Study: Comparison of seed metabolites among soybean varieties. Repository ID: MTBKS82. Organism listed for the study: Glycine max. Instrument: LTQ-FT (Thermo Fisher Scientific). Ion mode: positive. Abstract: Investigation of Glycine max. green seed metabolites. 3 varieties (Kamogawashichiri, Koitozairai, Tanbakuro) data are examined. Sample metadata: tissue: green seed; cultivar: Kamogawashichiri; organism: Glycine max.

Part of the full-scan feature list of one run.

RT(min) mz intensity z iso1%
0.50 235.181 1.1e4 1 17
1.13 235.180 9.5e3 1 14
4.77 562.337 1.1e4 1 19
4.94 197.041 1.2e4 - -
4.94 192.061 1.0e4 - -
5.01 265.016 1.7e4 - -
5.01 192.062 9.3e3 - -
5.29 1101.699 9.6e3 1 66
5.47 1139.654 3.5e4 1 79
5.61 710.655 1.9e4 - -
5.61 458.770 1.7e4 - -
5.61 628.692 8.9e3 - -
5.65 290.847 1.9e4 - -
5.65 374.809 1.3e4 - -
5.65 460.768 1.1e4 - -
5.65 542.731 1.1e4 - -
5.65 544.730 9.9e3 - -
5.65 712.652 8.6e3 - -
5.82 265.114 2.2e4 - -
6.11 564.214 1.9e5 1 17
6.11 564.226 2.9e4 - -
6.15 814.283 1.7e4 - -
6.15 455.116 8.8e3 - -
6.23 324.115 9.5e3 - -
6.31 519.178 3.3e4 1 15
6.31 490.177 2.1e4 - -
6.35 723.196 1.1e4 - -
6.39 446.187 1.8e4 1 7
6.46 381.079 3.9e4 1 9
6.46 325.113 2.3e4 1 22
6.46 649.219 1.1e4 - -
6.50 360.150 2.9e4 1 9
6.53 264.071 1.8e4 1 14
6.57 504.192 3.9e4 1 20
6.57 846.309 9.4e3 - -
6.57 666.246 9.3e3 - -
6.68 702.266 2.4e4 1 30
6.88 664.117 1.9e4 - -
6.91 641.191 2.3e5 1 25
6.91 321.099 4.5e4 2 29
6.91 641.206 3.6e4 1 21
6.94 460.203 1.3e4 - -
6.94 492.157 1.3e4 - -
6.96 322.100 9.8e3 - -
7.00 322.107 5.1e4 1 18
7.00 322.111 1.0e4 - -
7.00 664.224 9.4e3 - -
7.08 381.080 9.8e3 - -
7.11 304.150 2.2e4 1 5
7.39 360.150 1.3e4 - -
11.18 322.107 3.3e4 1 18
11.62 304.151 3.7e4 1 7
12.06 641.191 2.2e5 1 25
12.06 321.099 1.2e5 2 27
12.06 641.205 3.4e4 1 24
12.06 321.092 2.2e4 2 22
12.09 641.180 1.7e4 - -
12.69 353.164 9.5e3 - -
13.22 485.140 3.5e4 1 21
13.84 624.286 9.7e3 1 21
14.11 311.124 1.8e4 - -
14.39 585.218 1.2e4 - -
14.95 702.331 2.6e4 1 37
14.99 773.367 8.5e4 1 36
14.99 773.327 1.3e4 1 30
15.29 434.166 2.0e4 1 36
15.85 406.165 9.2e3 1 31
15.89 1118.724 1.0e4 1 61
16.16 601.260 8.6e3 - -
16.23 649.297 1.7e5 1 32
16.23 205.097 1.0e5 1 2
16.23 649.268 2.8e4 1 32
16.23 649.314 2.5e4 1 40
16.23 649.327 2.4e4 1 39
16.23 205.099 2.3e4 1 7
16.23 205.095 1.7e4 1 13
16.23 409.188 1.5e4 1 37
16.23 205.101 1.3e4 1 12
16.23 206.100 1.0e4 - -
16.23 324.642 8.8e3 - -
16.27 205.097 1.0e5 1 2
16.27 205.093 1.4e4 1 14
16.27 246.124 1.2e4 - -
16.60 565.176 7.7e4 1 19
16.60 568.261 9.6e3 - -
16.73 435.129 1.2e4 - -
16.87 235.180 8.7e3 - -
17.13 433.134 5.3e4 1 10
17.31 235.181 8.6e3 - -
17.88 227.127 1.4e4 - -
17.92 235.180 9.8e3 1 6
17.96 406.207 8.2e4 1 24
17.96 794.381 7.6e4 1 43
17.96 777.355 5.4e4 1 37
17.96 227.128 3.0e4 1 16
17.96 389.180 1.5e4 1 28
17.96 406.196 1.3e4 1 13
17.96 759.342 1.2e4 - -
17.96 406.214 1.0e4 1 26
17.96 794.339 9.8e3 1 46
18.08 1101.698 1.4e4 1 74
18.12 1007.469 1.2e4 - -
18.17 408.223 1.4e4 - -
18.30 519.243 1.4e4 - -
18.44 451.123 2.0e4 1 23
18.58 584.255 3.6e4 1 23
18.58 405.176 2.1e4 1 9
18.62 757.219 1.2e4 - -
18.67 406.207 1.9e4 - -
18.76 235.180 9.9e3 - -
18.76 681.167 9.8e3 - -
18.84 235.181 1.0e4 - -
18.93 549.160 1.2e4 - -
19.02 433.113 1.0e4 - -
19.11 487.124 1.0e4 - -
19.24 624.287 7.5e4 1 25
19.24 741.224 4.6e4 1 35
19.42 492.208 1.2e4 - -
19.54 417.117 7.3e4 1 31
19.58 833.229 4.7e4 1 41
19.58 611.161 2.4e4 1 51
19.58 417.106 1.4e4 1 25
19.58 417.126 9.4e3 1 21
19.58 417.101 8.7e3 - -
19.58 417.110 8.6e3 1 41
19.62 235.180 1.2e4 - -
19.62 523.145 1.1e4 1 41
19.65 378.035 1.1e4 - -
19.77 614.172 1.2e4 1 23
19.77 597.145 1.0e4 1 48
19.81 447.128 6.3e4 1 38
19.81 893.251 3.6e4 1 47
19.81 447.133 1.6e4 - -
19.81 447.115 1.3e4 1 27
19.81 447.102 9.6e3 - -
19.85 616.260 1.5e4 1 31
19.85 419.170 1.1e4 - -
20.25 595.166 1.4e4 - -
20.29 235.180 1.2e4 - -
20.29 469.182 1.0e4 - -
20.42 614.172 4.9e4 1 21
20.42 597.145 3.6e4 1 45
20.46 519.113 8.1e4 1 25
20.46 1115.252 1.7e4 1 57
20.46 519.095 1.1e4 - -
20.50 380.032 8.7e3 - -
20.63 702.261 2.4e4 - -
20.63 435.129 2.1e4 - -
20.63 667.224 1.6e4 - -
20.67 567.135 2.9e4 1 36
20.67 584.162 2.3e4 1 19
20.67 565.155 1.2e4 - -
20.76 609.281 2.7e4 1 24
20.90 537.124 1.6e4 1 17
20.90 554.150 1.1e4 1 33
20.90 716.241 1.0e4 - -
20.99 613.140 1.4e4 1 35
20.99 630.167 1.1e4 1 25
20.99 614.172 9.4e3 1 24
21.11 686.266 2.1e4 - -
21.11 669.239 2.0e4 - -
21.22 503.118 6.1e5 1 23
21.22 1005.231 2.2e5 1 61
21.22 503.102 7.7e4 1 13
21.22 251.557 2.9e4 2 17
21.22 251.555 2.8e4 2 18
21.22 251.560 2.3e4 2 18
21.22 504.105 1.6e4 1 19
21.22 502.599 9.6e3 - -
21.25 1005.202 2.2e4 1 62
21.25 235.180 1.4e4 1 19
21.28 1035.240 9.1e4 1 47
21.28 380.032 9.3e3 1 28
21.31 533.129 2.0e5 1 46
21.31 533.110 3.3e4 1 28
21.31 1065.251 2.1e4 1 60
21.31 534.143 1.2e4 - -
21.31 266.561 1.0e4 2 32
21.37 235.180 1.4e4 - -
21.37 1269.614 1.2e4 - -
21.47 667.298 2.1e4 1 19
21.55 450.227 2.4e4 1 20
21.59 503.191 3.3e4 1 24
21.59 553.119 9.5e3 - -
21.63 433.113 1.3e5 1 14
21.63 865.219 2.7e4 - -
21.63 433.120 1.8e4 1 16
21.66 789.281 1.2e4 1 32
21.74 521.130 1.2e4 - -
21.90 460.211 1.6e4 1 25
22.12 639.155 2.0e4 1 28
22.12 656.182 1.3e4 1 22
22.16 380.032 9.3e3 - -
22.25 1107.560 1.3e4 1 72
22.29 667.224 3.5e4 1 25
22.29 684.249 1.4e4 1 66
22.29 619.203 1.0e4 1 32
22.34 1137.571 3.0e4 1 71
22.34 235.180 1.4e4 - -
22.38 609.145 1.4e4 1 20
22.51 589.192 1.3e4 1 40
22.56 235.181 1.2e4 - -
22.56 624.229 1.0e4 1 30
22.70 641.172 1.0e4 - -
22.74 380.032 1.1e4 - -
22.78 862.465 1.5e5 1 38
22.78 440.249 9.0e4 1 14
22.78 845.439 4.6e4 - -
22.78 423.222 3.3e4 1 27
22.78 1118.723 2.6e4 1 59
22.78 440.258 1.5e4 - -
22.78 440.236 1.3e4 - -
22.78 395.191 1.0e4 - -
22.82 1078.400 4.8e4 1 55
22.82 376.038 1.7e4 1 19
22.82 1061.372 1.4e4 - -
22.86 656.182 5.8e4 1 18
22.86 639.155 4.5e4 1 39
22.86 433.098 3.0e4 1 17
22.86 657.166 1.4e4 1 36
22.86 1277.306 1.3e4 1 56
22.86 621.146 9.9e3 - -
22.90 1107.560 4.2e4 1 63
22.94 1157.263 1.2e4 1 50
23.01 259.552 1.9e4 2 18
23.04 520.099 1.5e4 1 16
23.04 378.035 1.5e4 - -
23.07 519.113 5.5e5 1 23
23.07 1037.219 8.8e4 1 51
23.07 259.553 2.5e4 2 19
23.07 259.557 1.7e4 2 20
23.07 259.555 1.7e4 2 20
23.07 235.180 1.6e4 - -
23.10 609.145 2.9e4 1 31
23.10 1127.251 2.5e4 1 53
23.14 626.172 1.9e4 1 15
23.17 235.180 1.5e4 - -
23.29 656.183 1.7e4 - -
23.29 521.130 1.6e4 - -
23.32 579.135 2.0e4 1 58
23.32 596.161 1.9e4 - -
23.36 784.553 1.1e5 1 20
23.36 888.975 5.2e4 - -
23.36 889.576 4.9e4 - -
23.36 900.379 3.1e4 - -
23.36 1125.224 2.3e4 - -
23.36 900.780 2.0e4 - -
23.36 1125.726 1.6e4 - -
23.36 899.977 1.4e4 - -
23.36 1004.803 1.2e4 - -
23.36 1005.002 1.2e4 - -
23.39 966.184 1.6e5 2 111
23.39 980.440 1.1e5 2 79
23.39 966.935 1.0e5 - -
23.39 980.691 1.0e5 2 68
23.39 784.754 9.8e4 1 12
23.39 785.154 6.3e4 - -
23.39 1110.967 6.1e4 2 76
23.39 889.175 5.8e4 - -
23.39 889.376 4.8e4 - -
23.39 888.775 4.6e4 - -
23.39 624.307 4.6e4 2 61
23.39 980.189 4.4e4 - -
23.39 900.579 3.3e4 - -
23.39 888.574 2.4e4 - -
23.39 966.469 2.3e4 - -
23.39 1110.466 2.2e4 - -
23.39 900.177 1.6e4 1 60
23.39 900.979 1.5e4 - -
23.39 1255.748 1.5e4 - -
23.39 980.475 1.4e4 - -
23.39 1307.253 1.4e4 - -
23.39 784.777 1.3e4 - -
23.39 773.323 1.3e4 - -
23.39 966.652 1.3e4 - -
23.39 1125.474 1.2e4 2 126
23.39 773.288 1.2e4 2 73
23.39 784.977 1.1e4 - -
23.39 483.203 1.1e4 - -
23.39 773.066 9.7e3 - -
23.39 215.851 9.6e3 - -
23.39 359.745 9.4e3 - -
23.39 215.852 9.0e3 - -
23.39 772.907 8.9e3 - -
23.42 966.434 2.2e5 1 16
23.42 773.348 1.4e5 1 9
23.42 773.549 1.3e5 1 11
23.42 773.148 1.2e5 1 44
23.42 965.933 9.0e4 - -
23.42 772.948 6.5e4 - -
23.42 773.949 6.3e4 - -
23.42 1110.717 4.7e4 2 143
23.42 784.353 4.6e4 - -
23.42 785.355 4.5e4 - -
23.42 1247.612 2.7e4 1 88
23.42 773.108 2.2e4 1 36
23.42 1307.587 1.6e4 - -
23.42 966.220 1.6e4 2 115
23.42 269.813 1.3e4 - -
23.42 773.776 1.2e4 - -
23.42 784.513 1.1e4 1 30
23.42 784.797 1.1e4 3 117
23.42 539.620 1.1e4 - -
23.42 1287.575 1.0e4 3 284
23.42 215.850 9.1e3 - -
23.42 483.211 8.7e3 - -
23.45 773.749 8.4e4 - -
23.45 784.954 8.1e4 - -
23.45 773.308 2.0e4 - -
23.45 773.573 1.9e4 - -
23.45 773.374 1.7e4 3 71
23.45 784.575 1.2e4 3 91
23.45 965.973 1.1e4 3 91
23.45 359.752 1.0e4 - -
23.45 785.180 1.0e4 - -
23.45 965.871 9.9e3 - -
23.45 980.627 9.6e3 2 64
23.45 773.122 9.5e3 - -
23.45 784.532 9.4e3 3 73
23.45 980.756 9.3e3 2 73
23.45 784.597 9.2e3 3 103
23.48 773.592 1.5e4 - -
23.48 773.393 1.4e4 2 52
23.48 966.406 9.5e3 - -
23.48 785.114 9.5e3 - -
23.48 269.815 9.0e3 - -
23.55 1081.484 3.4e4 1 23
23.55 865.588 3.2e4 - -
23.55 865.387 2.9e4 - -
23.55 876.992 2.6e4 - -
23.55 1081.235 2.5e4 2 120
23.55 1081.986 1.6e4 - -
23.55 1080.983 1.2e4 - -
23.55 864.986 1.1e4 - -
23.58 478.228 2.9e4 1 27
23.58 865.187 2.7e4 - -
23.58 876.792 2.2e4 - -
23.58 865.788 2.1e4 - -
23.58 876.593 1.8e4 - -
23.58 877.193 1.5e4 - -
23.58 877.394 1.1e4 - -
23.58 443.191 9.5e3 - -
23.62 235.180 1.6e4 - -
23.62 478.234 1.5e4 - -
23.65 1217.597 3.0e4 - -
23.69 521.130 4.4e4 - -
23.76 807.370 8.5e4 1 10
23.76 1008.461 3.5e4 - -
23.76 1008.644 1.2e4 2 88
23.76 807.327 1.2e4 - -
23.76 807.395 1.2e4 - -
23.76 807.595 1.0e4 - -
23.79 1008.962 9.7e4 2 67
23.79 1008.712 8.3e4 2 97
23.79 807.571 7.3e4 - -
23.79 807.170 6.6e4 1 23
23.79 1245.595 5.3e4 1 65
23.79 807.771 4.9e4 - -
23.79 807.971 3.7e4 - -
23.79 623.299 3.2e4 2 112
23.79 806.970 3.0e4 - -
23.79 1107.559 1.2e4 - -
23.79 1008.749 1.1e4 2 112
23.79 807.126 9.2e3 1 30
23.87 667.307 8.9e3 - -
23.90 848.392 1.3e4 - -
23.97 945.508 3.6e4 1 54
23.97 1215.582 3.2e4 1 72
24.01 1337.640 2.4e4 1 68
24.06 1121.575 1.0e4 - -
24.09 235.180 1.5e4 - -
24.09 1105.582 1.3e4 1 60
24.18 677.320 9.6e3 - -
24.18 380.032 9.0e3 - -
24.22 1353.636 1.9e4 1 65
24.27 666.300 2.5e4 2 72
24.27 1331.594 9.4e3 1 72
24.31 1307.631 1.5e4 1 65
24.36 235.181 1.2e4 - -
24.40 1187.551 8.8e3 - -
24.45 235.180 1.3e4 - -
24.54 537.124 1.5e4 1 24
24.63 235.180 1.5e4 - -
24.68 706.322 1.2e4 - -
24.68 380.032 1.0e4 - -
24.89 1091.564 8.2e4 1 60
24.89 524.140 2.0e4 1 15
24.89 507.113 1.5e4 1 42
24.89 224.186 9.4e3 - -
25.01 235.181 1.4e4 1 20
25.10 1289.620 1.9e4 1 62
25.10 645.312 1.9e4 2 91
25.32 1191.581 1.2e4 1 58
25.41 1075.571 4.7e4 1 63
25.59 975.517 9.2e3 1 60
25.63 1395.647 2.2e4 1 83
25.63 929.511 1.4e4 - -
25.63 1107.560 1.2e4 1 68
25.63 698.325 1.1e4 2 56
25.90 727.328 2.0e5 2 76
